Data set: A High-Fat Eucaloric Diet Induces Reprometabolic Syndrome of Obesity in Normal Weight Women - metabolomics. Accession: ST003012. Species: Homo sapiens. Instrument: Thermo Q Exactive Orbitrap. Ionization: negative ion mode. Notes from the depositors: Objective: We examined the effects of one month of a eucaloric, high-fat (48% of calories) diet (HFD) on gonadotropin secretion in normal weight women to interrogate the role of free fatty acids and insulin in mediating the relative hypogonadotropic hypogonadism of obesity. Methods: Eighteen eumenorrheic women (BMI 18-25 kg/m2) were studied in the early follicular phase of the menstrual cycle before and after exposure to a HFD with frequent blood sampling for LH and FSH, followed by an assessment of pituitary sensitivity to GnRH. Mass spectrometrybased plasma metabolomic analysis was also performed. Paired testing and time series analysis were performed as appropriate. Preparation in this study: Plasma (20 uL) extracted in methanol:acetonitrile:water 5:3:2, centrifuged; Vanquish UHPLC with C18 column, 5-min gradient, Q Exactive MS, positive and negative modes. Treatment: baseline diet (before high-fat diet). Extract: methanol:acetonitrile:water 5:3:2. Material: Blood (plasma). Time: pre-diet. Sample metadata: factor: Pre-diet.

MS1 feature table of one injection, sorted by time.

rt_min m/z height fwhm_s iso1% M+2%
4.65 256.919 1.3e4 24 - -
4.65 117.931 1.2e4 13 - -
4.65 156.066 1.2e4 5 - -
4.65 169.908 1.2e4 4 - -
4.66 99.990 1.1e4 2 - -
4.71 150.946 9.6e3 9 - -
4.73 100.998 1.3e5 4 - -
4.73 99.990 1.6e4 3 - -
4.73 80.000 1.2e4 3 - -
4.76 131.035 1.7e4 4 - -
4.76 141.091 1.1e4 8 - -
4.79 117.931 1.0e4 8 - -
4.79 150.889 9.6e3 5 - -
4.80 235.953 1.1e4 11 - -
4.82 115.002 1.7e4 6 - -
4.82 155.009 1.3e4 12 - -
4.82 144.998 9.8e3 3 - -
4.84 131.035 1.8e4 7 - -
4.84 172.964 1.2e4 4 - -
4.85 151.025 1.3e4 8 - -
4.85 133.013 1.0e4 18 - -
4.85 171.077 9.5e3 8 - -
4.86 131.035 1.5e4 7 - -
4.87 114.055 1.0e4 14 - -
4.89 136.969 1.1e4 4 - -
4.90 172.949 1.4e4 8 - -
4.91 115.002 1.4e4 5 - -
4.91 125.071 9.6e3 5 - -
4.93 129.066 9.9e3 4 - -
